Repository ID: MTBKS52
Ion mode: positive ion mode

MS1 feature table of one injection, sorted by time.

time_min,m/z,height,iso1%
3.27,599.160,1.1e1,-
3.29,143.964,1.1e1,-
3.30,743.196,1.5e1,-
3.30,139.022,9.6e0,-
3.31,186.957,3.5e1,-
3.31,115.966,1.4e1,-
3.34,441.097,1.9e1,-
3.36,111.020,3.0e1,-
3.36,625.149,1.0e1,-
3.37,145.930,1.1e1,-
3.38,730.158,3.2e1,-
3.39,111.984,1.1e1,-
3.40,347.134,1.8e1,-
3.41,114.969,1.1e1,-
3.41,159.965,1.0e1,-
3.42,599.169,2.8e1,-
3.45,112.961,1.3e1,-
3.46,141.960,4.2e1,-
3.48,158.004,1.1e1,-
3.49,693.065,3.4e1,-
3.51,374.234,1.2e1,-
3.53,115.965,1.2e1,-
3.53,145.928,1.1e1,-
3.54,186.957,3.1e1,-
3.54,111.983,1.7e1,-
3.58,377.176,1.8e1,-
3.58,158.004,1.6e1,-
3.59,114.973,1.3e1,-
3.60,139.031,1.0e1,-
3.62,680.066,3.4e1,-
3.63,634.054,5.2e1,-
3.63,597.138,4.1e1,-
3.63,608.599,3.2e1,-
3.63,1184.270,2.7e1,-
3.64,681.072,2.7e1,-
3.64,615.118,1.2e1,-
3.64,693.075,3.7e1,-
3.65,154.994,1.0e1,-
3.67,114.969,1.3e1,-
3.68,186.962,2.8e1,-
3.68,169.975,1.3e1,-
3.69,111.988,1.2e1,-
3.70,467.120,3.2e1,-
3.70,444.216,1.3e1,-
3.70,115.966,1.0e1,-
3.71,102.089,1.0e1,-
3.72,111.982,1.7e1,-
3.72,436.175,1.3e1,-
3.72,236.938,1.1e1,-
3.73,128.952,4.7e1,-
3.74,437.215,1.1e1,-
3.74,112.016,9.4e0,-
3.78,171.996,1.6e1,-
3.79,410.181,2.0e1,-
3.79,115.964,1.5e1,-
3.80,743.196,3.3e1,-
3.80,111.016,2.1e1,-
3.80,139.026,1.0e1,-
3.81,145.928,1.1e1,-
3.82,597.148,3.7e1,-
3.82,1217.213,1.6e1,-
3.82,158.002,1.3e1,-
3.82,112.956,1.2e1,-
3.82,924.126,1.1e1,-
3.82,757.203,1.0e1,-
3.83,680.069,5.3e1,-
3.83,1214.193,3.9e1,-
3.84,634.564,1.9e1,-
3.86,115.965,1.3e1,-
3.87,406.168,2.3e1,-
3.87,440.119,1.7e1,-
3.88,635.073,5.5e1,28
3.88,614.142,3.9e1,-
3.88,1216.226,2.5e1,-
3.88,318.034,2.5e1,-
3.88,610.100,1.6e1,-
3.88,629.132,1.4e1,-
3.89,564.134,4.7e1,-
3.89,597.138,3.5e1,40
3.89,601.103,2.1e1,-
3.90,422.162,4.9e1,-
3.90,1199.209,4.1e1,-
3.90,432.256,1.0e1,-
3.91,445.113,2.3e1,-
3.91,591.603,1.9e1,-
3.91,593.116,1.3e1,46
3.92,112.958,1.0e1,-
3.93,209.154,5.2e1,-
3.94,333.038,1.8e1,-
3.94,524.158,1.3e1,-
3.94,143.956,1.2e1,-
3.95,627.163,3.3e1,-
3.95,1245.276,2.8e1,-
3.95,649.116,2.3e1,-
3.96,1885.390,2.2e1,-
3.98,186.956,2.6e1,-
3.99,112.015,1.4e1,-
4.00,141.960,3.6e1,-
4.00,727.205,2.8e1,-
4.01,110.016,1.0e1,-
4.03,115.967,1.4e1,-
4.03,110.019,1.0e1,-
4.03,411.202,2.3e1,-
4.03,111.983,1.6e1,-
4.03,409.180,1.4e1,-
4.04,610.273,4.7e1,-
4.04,169.981,1.0e1,-
4.04,139.022,1.0e1,-
4.05,432.277,3.3e1,-
4.06,660.794,2.3e1,-
4.08,114.970,1.0e1,-
4.08,618.064,4.9e1,63
4.08,665.076,2.6e1,-
4.11,437.983,1.2e1,-
4.12,401.158,1.8e1,-
4.17,773.185,5.1e1,-
4.17,330.547,2.3e1,-
4.18,568.812,3.5e1,-
4.18,591.606,2.4e1,-
4.18,774.167,1.1e1,-
4.19,611.163,4.0e1,-
4.19,665.076,3.5e1,-
4.19,303.140,3.1e1,-
4.19,569.181,2.8e1,-
4.19,592.616,2.6e1,58
4.19,310.040,2.2e1,-
4.19,445.107,2.0e1,-
4.21,375.125,2.1e1,-
4.21,158.003,1.2e1,-
4.22,581.144,1.5e1,-
4.23,481.266,2.4e1,-
4.23,112.018,9.4e0,-
4.24,459.283,1.5e1,-
4.24,114.968,1.1e1,-
4.25,757.221,3.3e1,41
4.25,655.190,1.9e1,-
4.25,361.149,1.7e1,-
4.25,111.986,1.4e1,-
4.26,610.267,4.6e1,-
4.26,128.951,4.2e1,12
4.27,592.245,1.5e1,-
4.27,145.931,9.2e0,-
4.30,449.098,2.3e1,-
4.30,449.108,3.1e1,-
4.30,694.087,1.9e1,-
4.31,651.078,4.9e1,-
4.31,1836.414,2.6e1,-
4.31,648.575,2.2e1,-
4.32,435.209,1.1e1,-
4.34,577.160,2.8e1,-
4.34,145.934,1.3e1,-
4.35,114.972,1.0e1,-
4.36,128.954,4.4e1,-
4.36,815.210,1.7e1,-
4.36,112.014,1.4e1,-
4.39,186.958,3.0e1,-
4.39,100.508,9.2e0,-
4.40,566.156,3.4e1,-
4.41,780.192,3.6e1,-
4.41,536.222,3.5e1,-
4.41,597.160,3.4e1,-
4.41,664.065,3.1e1,-
4.41,147.046,2.4e1,-
4.41,518.209,2.4e1,-
4.41,406.053,2.2e1,-
4.41,426.021,2.2e1,-
4.41,811.124,5.0e1,-
4.41,773.174,1.2e1,-
4.42,771.193,3.3e1,-
4.42,665.094,1.9e1,-
4.43,841.123,4.3e1,-
4.43,1271.306,3.8e1,-
4.43,840.115,3.6e1,-
4.43,341.046,1.4e1,-
4.43,836.195,1.4e1,-
4.43,837.182,1.0e1,-
4.44,801.181,4.2e1,61
4.44,1465.292,3.5e1,-
4.44,624.153,3.5e1,-
4.44,651.622,2.7e1,-
4.45,819.205,4.7e1,-
4.45,340.049,2.8e1,-
4.45,219.102,2.4e1,-
4.45,678.580,1.2e1,-
4.46,664.086,1.9e1,-
4.47,804.759,1.0e1,-
4.47,597.173,1.5e1,-
4.49,611.146,2.5e1,-
4.49,736.732,1.5e1,-
4.51,737.407,1.1e1,-
4.51,115.966,1.0e1,-
4.52,536.233,2.6e1,-
4.52,139.986,9.1e0,-
4.54,597.183,1.2e1,-
4.55,596.168,4.7e1,-
4.55,626.183,4.1e1,-
4.55,716.142,1.9e1,-
4.56,279.171,5.2e1,-
4.56,580.174,1.4e1,-
4.57,112.962,1.4e1,-
